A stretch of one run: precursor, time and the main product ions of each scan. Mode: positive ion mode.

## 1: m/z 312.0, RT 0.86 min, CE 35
284.1;100
246.0;67
269.9;52
248.1;33
204.1;21
247.1;16
283.2;16
206.0;10
211.1;7
210.1;6
249.1;5
177.1;5
209.2;5

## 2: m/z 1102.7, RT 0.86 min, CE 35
665.2;100
666.4;35
647.2;28
485.3;23
1084.6;23
1083.6;20
486.2;16
1044.5;13
1043.5;12
648.3;10
892.5;10
607.3;9
339.2;6
891.6;6
971.6;5
970.4;5
391.3;4

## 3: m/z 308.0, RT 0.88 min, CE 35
280.0;100
244.0;90
266.0;51
202.1;26
245.1;13
175.0;8
209.1;8
208.1;7

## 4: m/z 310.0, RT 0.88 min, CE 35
281.9;100
246.1;57
267.9;49
244.1;30
204.0;19
202.0;11
247.2;8
209.1;6
245.1;5
208.1;5
177.1;5

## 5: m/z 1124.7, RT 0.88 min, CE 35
1066.7;100
1065.7;66
1106.7;23
1105.7;16
995.7;7
994.6;5
1038.7;4

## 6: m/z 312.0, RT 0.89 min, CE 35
284.0;100
246.1;55
270.0;51
248.1;33
204.0;21
247.1;14
283.0;11
206.0;8
211.0;7
210.0;6
249.1;5
269.2;5
177.0;5

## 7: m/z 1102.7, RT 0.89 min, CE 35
665.3;100
666.3;86
1084.7;41
647.3;33
1044.5;23
485.2;23
486.3;22
648.3;21
1083.7;16
607.3;11
1043.4;9
892.5;9
891.6;8
893.4;6
608.3;5
989.5;5
971.4;5
372.2;4

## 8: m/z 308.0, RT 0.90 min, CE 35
280.0;100
244.1;94
266.0;57
202.0;30
245.2;13
209.2;9
175.1;8
208.1;7

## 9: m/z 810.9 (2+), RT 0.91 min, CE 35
736.3;100
736.9;84
680.5;51
679.8;50
1164.6;39
788.1;34
666.0;26
722.6;24
1165.7;19
793.1;15
1221.6;15
1065.5;10
1222.6;10
788.9;8
794.0;8
994.5;7
1066.5;7
801.7;7

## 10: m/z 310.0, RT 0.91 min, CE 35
282.0;100
246.1;61
268.0;56
244.0;28
204.1;20
281.4;12
245.2;11
202.1;10
247.2;8
209.1;6
177.0;5
208.1;5

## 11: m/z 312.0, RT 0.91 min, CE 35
284.0;100
246.0;50
270.0;50
248.0;26
204.1;17
247.1;13
206.0;11
210.1;6
211.2;5
177.1;5

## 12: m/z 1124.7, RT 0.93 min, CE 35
1066.6;100
1065.6;60
1106.7;22
1105.8;15
995.6;7
994.6;5

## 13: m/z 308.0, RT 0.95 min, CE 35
280.0;100
244.0;92
266.0;56
202.0;31
245.1;15
209.2;9
175.0;9
208.1;8
180.1;4
238.1;4

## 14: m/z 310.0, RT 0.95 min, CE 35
282.0;100
246.1;63
268.0;53
244.1;29
204.0;20
202.1;9
247.2;9
245.1;7
209.1;6
177.0;5
208.1;4

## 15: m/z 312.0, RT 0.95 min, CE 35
284.0;100
246.1;63
269.9;57
248.0;34
204.0;20
283.3;18
247.1;16
206.1;9
177.0;6
210.1;5
209.2;5

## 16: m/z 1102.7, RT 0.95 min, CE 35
665.3;100
666.3;52
1084.6;38
647.3;36
485.3;25
1083.5;22
648.4;20
1044.4;19
486.3;18
1043.4;14
892.4;11
607.3;9
971.4;8
891.4;8
339.2;7
608.4;6
970.4;6
893.4;5

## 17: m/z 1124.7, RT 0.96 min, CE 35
1066.7;100
1065.7;68
1106.7;24
1105.7;15
995.7;6
994.6;6

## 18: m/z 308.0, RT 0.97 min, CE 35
280.0;100
244.1;85
265.9;55
202.1;28
245.1;14
175.1;8
209.2;8
208.1;7

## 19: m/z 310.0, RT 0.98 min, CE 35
282.0;100
246.1;60
268.0;58
244.1;28
204.1;17
202.0;10
281.2;10
245.1;10
247.1;8
209.1;7
177.1;5
208.1;5

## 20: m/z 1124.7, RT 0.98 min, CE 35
1066.7;100
1065.7;87
1106.7;25
1105.7;17
995.6;7
994.6;6

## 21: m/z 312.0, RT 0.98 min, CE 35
284.0;100
246.0;61
269.9;57
248.1;31
204.0;18
247.1;14
206.1;10
283.1;10
177.1;6
211.1;6
249.1;5
210.1;5

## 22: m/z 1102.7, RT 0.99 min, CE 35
665.2;100
666.2;41
647.3;28
1084.5;24
485.3;18
486.3;16
1083.6;16
648.5;15
1043.4;13
892.4;10
1044.5;9
607.3;9
339.2;7
891.5;6
971.5;5
391.3;4
504.3;4

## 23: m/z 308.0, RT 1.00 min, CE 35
280.0;100
244.0;85
265.9;51
202.0;27
245.0;12
175.0;10
209.0;9
208.1;7

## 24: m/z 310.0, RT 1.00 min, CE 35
282.0;100
246.1;52
268.0;51
244.1;25
204.0;18
202.1;10
245.3;9
247.1;7
209.1;6
177.0;5
208.2;4

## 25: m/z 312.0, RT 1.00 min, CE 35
284.0;100
246.1;60
270.0;54
248.0;32
204.0;19
247.1;17
283.1;16
206.1;9
210.0;6
249.2;6
245.2;5
211.2;5
177.1;5
268.9;5

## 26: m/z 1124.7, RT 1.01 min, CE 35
1066.6;100
1065.7;90
1106.6;28
1105.6;19
995.6;7
994.6;7

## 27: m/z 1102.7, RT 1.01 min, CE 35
665.2;100
647.2;29
1083.6;23
666.3;21
1084.5;20
485.3;19
1043.4;15
486.3;13
892.4;9
607.3;8
648.3;8
339.3;6
891.5;6
1044.4;6
504.2;5
745.5;4
988.4;4

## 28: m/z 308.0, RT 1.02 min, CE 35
280.0;100
244.0;81
265.9;50
202.0;26
245.1;11
209.2;9
175.0;9
208.1;6

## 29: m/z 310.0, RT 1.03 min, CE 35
282.0;100
246.0;55
268.0;55
244.1;32
204.0;20
247.1;9
202.1;8
209.1;6
208.0;6
245.0;6
177.0;5

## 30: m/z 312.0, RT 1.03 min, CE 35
284.1;100
246.1;61
269.9;55
248.0;31
204.1;21
283.2;18
247.1;18
206.1;10
269.2;8
177.0;6
211.1;6
245.2;5
210.1;5
249.1;4

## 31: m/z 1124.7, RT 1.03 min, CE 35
1065.7;100
1066.6;82
1106.6;23
1105.7;21
994.6;7
995.6;6

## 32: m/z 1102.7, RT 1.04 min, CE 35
665.3;100
666.3;56
1084.6;35
647.3;33
485.2;24
1083.6;22
648.3;21
486.2;19
1044.4;14
1043.4;13
607.2;11
892.4;10
339.2;7
504.3;6
970.6;6
391.4;6
891.4;5
893.4;5

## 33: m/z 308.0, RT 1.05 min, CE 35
280.0;100
244.0;88
266.0;59
202.0;28
245.1;12
209.1;9
175.1;8
208.1;7

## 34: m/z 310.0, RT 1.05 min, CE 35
282.0;100
246.1;56
268.0;50
244.0;29
204.0;18
247.1;9
202.0;8
209.0;5
245.0;4

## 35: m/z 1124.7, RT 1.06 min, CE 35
1066.6;100
1065.6;56
1106.7;23
1105.8;17
995.6;8
994.6;5
1096.7;4

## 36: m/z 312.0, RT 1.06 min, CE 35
284.1;100
246.0;60
270.0;54
248.1;32
283.3;26
203.9;20
247.1;19
206.1;10
177.1;8
210.1;7
245.2;7
269.1;7
211.1;6
205.0;4
209.1;4

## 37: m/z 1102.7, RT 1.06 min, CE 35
665.3;100
666.3;40
647.3;25
485.3;21
1083.8;20
648.3;17
1043.4;15
1084.7;15
486.2;14
1044.5;12
892.4;10
607.3;9
971.5;7
339.1;7
891.4;6
893.4;5
608.4;5
504.4;5

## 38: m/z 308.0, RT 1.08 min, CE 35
280.0;100
244.1;86
266.0;58
202.1;26
245.2;13
209.1;11
208.1;8
175.1;7

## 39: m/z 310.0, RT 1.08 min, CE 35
282.0;100
246.0;56
267.9;51
244.1;30
204.1;15
202.0;10
247.1;8
245.0;7
209.2;6
208.1;5
177.1;5

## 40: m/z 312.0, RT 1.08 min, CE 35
284.0;100
246.0;56
270.1;51
248.1;28
204.0;20
247.1;15
283.1;10
206.1;9
211.2;7
176.9;6
210.1;6
249.1;5
209.1;4

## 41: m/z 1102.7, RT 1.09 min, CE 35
665.2;100
666.3;48
1084.6;29
647.3;29
1083.7;23
1044.6;16
648.4;15
485.3;15
486.3;15
892.4;12
607.2;10
1043.3;9
504.3;6
971.6;6
891.5;6
339.3;5
1044.0;5
632.4;4

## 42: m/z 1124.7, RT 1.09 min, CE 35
1066.7;100
1065.8;78
1106.7;26
1105.8;17
995.6;9
994.6;5
1038.6;5
1096.7;4

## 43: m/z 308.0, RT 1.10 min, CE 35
280.0;100
244.1;88
265.9;54
202.0;28
245.1;14
209.1;9
175.1;8
208.1;7

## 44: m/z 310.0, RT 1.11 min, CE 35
282.0;100
246.0;58
268.0;47
244.0;28
204.1;17
202.0;9
247.1;8
245.0;7
209.2;6
208.2;5
177.1;5

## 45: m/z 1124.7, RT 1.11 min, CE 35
1065.7;100
1066.6;93
1105.7;24
1106.6;23
994.6;7
995.6;6

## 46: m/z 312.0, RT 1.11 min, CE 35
284.0;100
246.1;56
270.0;54
248.1;31
203.9;20
247.1;15
283.0;13
206.0;10
269.2;7
210.1;6
245.2;6
177.1;6
211.2;5
209.1;4

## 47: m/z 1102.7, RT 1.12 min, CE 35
665.3;100
666.2;45
647.3;30
1084.6;26
1083.6;19
485.4;18
486.3;16
1043.4;14
648.3;14
1044.4;14
892.3;11
607.3;9
339.2;6
970.6;6
891.3;6
504.3;5
971.6;5
536.1;5

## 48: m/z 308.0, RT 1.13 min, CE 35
280.0;100
244.1;83
265.9;54
202.0;31
245.1;12
175.1;8
208.1;8
209.1;7

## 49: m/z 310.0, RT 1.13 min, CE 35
282.1;100
246.0;51
267.9;47
244.1;26
204.0;18
202.0;7
208.2;7
209.2;6
247.1;6
177.0;5
245.0;5

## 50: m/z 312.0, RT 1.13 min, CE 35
284.0;100
246.0;59
270.0;53
248.1;32
204.0;19
247.0;15
283.0;15
206.1;9
245.2;8
211.1;7
269.1;6
210.1;6
177.1;5

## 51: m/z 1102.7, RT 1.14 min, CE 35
665.3;100
666.3;36
647.3;30
1084.6;26
485.3;23
1083.6;19
486.3;17
648.3;16
1043.4;11
892.4;11
1044.5;9
607.2;7
971.5;7
891.4;6
504.3;6
339.3;5
970.5;5
608.3;5

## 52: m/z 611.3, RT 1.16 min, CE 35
450.3;100
449.3;88
399.4;81
398.3;77
397.3;39
579.3;39
448.3;30
195.1;18
438.2;15
367.2;12
437.2;11
366.3;11
370.3;10
196.1;10
369.2;9
236.2;8
578.5;8
368.2;6

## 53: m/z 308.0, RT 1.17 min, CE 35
280.0;100
244.1;95
266.0;53
202.0;29
245.1;12
175.0;11
208.1;9
209.1;8

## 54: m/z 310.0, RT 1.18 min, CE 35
282.0;100
246.1;59
267.9;57
244.0;32
204.0;19
202.0;10
245.4;9
247.1;8
209.1;7
177.1;6
208.1;5

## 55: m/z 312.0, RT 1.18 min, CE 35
284.0;100
246.0;58
270.0;52
248.0;30
204.0;20
283.2;16
247.1;14
206.1;10
210.1;7
176.9;7
211.1;6
245.1;5

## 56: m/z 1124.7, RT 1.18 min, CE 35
1066.6;100
1065.6;87
1105.8;24
1106.7;22
994.6;7
995.6;6
1096.6;4

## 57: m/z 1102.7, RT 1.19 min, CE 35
665.3;100
666.4;81
1084.6;43
647.3;26
648.4;24
1044.4;23
485.4;22
892.4;16
486.3;14
1083.6;13
607.3;9
893.4;9
1043.3;8
339.1;8
608.4;7
504.4;7
971.6;6
989.4;5

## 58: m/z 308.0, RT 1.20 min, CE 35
280.0;100
244.0;96
265.9;53
202.0;31
245.1;12
175.1;11
208.1;9
209.1;8

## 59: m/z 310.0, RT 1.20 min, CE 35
282.0;100
246.0;53
268.0;47
244.1;29
204.1;19
202.0;10
247.1;10
245.1;8
209.2;7
208.2;6

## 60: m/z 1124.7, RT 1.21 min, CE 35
1066.6;100
1065.7;92
1106.6;26
1105.7;21
995.6;8
994.6;6

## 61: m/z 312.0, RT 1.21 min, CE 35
284.1;100
246.1;61
270.0;54
248.0;31
204.1;20
283.2;18
247.0;17
206.1;10
269.2;8
245.2;6
211.1;6
177.0;5
249.1;5
210.1;5
209.1;4

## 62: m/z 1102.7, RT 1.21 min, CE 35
665.2;100
666.3;63
1084.7;36
647.3;30
485.3;28
648.4;22
1083.7;22
486.3;19
1044.3;19
892.5;11
971.5;9
1043.3;9
339.2;7
891.6;7
608.4;7
607.3;7
504.3;5
536.1;4

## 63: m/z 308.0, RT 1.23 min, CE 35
280.0;100
244.1;80
265.9;55
202.1;29
245.1;13
208.1;9
209.1;7
175.1;7

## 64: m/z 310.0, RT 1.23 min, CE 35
282.0;100
246.1;56
267.9;56
244.1;28
204.0;17
202.0;10
247.1;8
209.1;5
177.0;4
245.1;4

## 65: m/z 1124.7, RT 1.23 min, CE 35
1065.7;100
1066.6;94
1106.7;24
1105.7;23
994.6;7
995.6;6

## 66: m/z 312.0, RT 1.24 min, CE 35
284.1;100
246.1;63
269.9;50
248.0;33
204.0;21
283.2;17
247.1;17
206.0;10
269.2;8
211.2;7
177.1;6
210.1;5
249.0;4

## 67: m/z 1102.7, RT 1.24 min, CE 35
665.2;100
666.3;61
1084.6;35
647.3;29
485.4;20
648.3;19
1083.5;19
486.2;17
892.5;12
1044.3;11
607.4;10
1043.4;8
339.1;7
745.4;6
1074.6;6
891.5;5
608.2;5
536.3;5

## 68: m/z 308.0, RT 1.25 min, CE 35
280.0;100
244.1;95
266.0;58
202.1;32
245.1;15
175.0;9
209.1;9
208.1;9
180.1;4

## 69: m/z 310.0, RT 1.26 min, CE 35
282.1;100
268.0;55
246.1;53
244.0;31
204.1;19
247.1;10
202.1;8
245.2;6
208.2;5
177.0;5
209.1;4

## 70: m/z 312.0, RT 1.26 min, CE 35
284.0;100
269.9;58
246.0;58
248.1;29
204.0;18
247.1;14
283.2;13
206.0;10
211.1;7
210.2;6
177.0;6
245.2;4
249.1;4
208.1;4

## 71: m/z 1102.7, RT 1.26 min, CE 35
665.3;100
666.4;94
1084.7;51
647.2;33
486.3;29
485.3;26
648.3;26
1044.5;23
1083.7;20
892.5;13
608.3;11
339.1;9
607.4;8
1043.5;8
893.5;8
971.5;7
504.3;6
1074.7;5

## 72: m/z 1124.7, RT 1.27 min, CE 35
1066.7;100
1065.7;84
1106.7;30
1105.7;19
995.6;7
994.6;6

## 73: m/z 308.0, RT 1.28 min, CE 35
280.0;100
244.0;88
266.0;52
202.0;26
245.1;10
174.9;10
209.2;10
208.1;7

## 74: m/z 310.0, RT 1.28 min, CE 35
282.0;100
246.1;58
267.9;52
244.1;29
204.0;17
202.1;10
245.1;7
247.2;7
177.0;7
209.1;6
208.1;6

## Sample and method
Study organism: Brassica oleracea var. capitata
Mass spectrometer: LTQ-FT (Thermo Fisher Scientific)
Run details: organism: Brassica oleracea var. capitata; cultivar: YR Seisyun; treatment: 6t compost
Dataset: Effect of compost for cabbage metabolites
Repository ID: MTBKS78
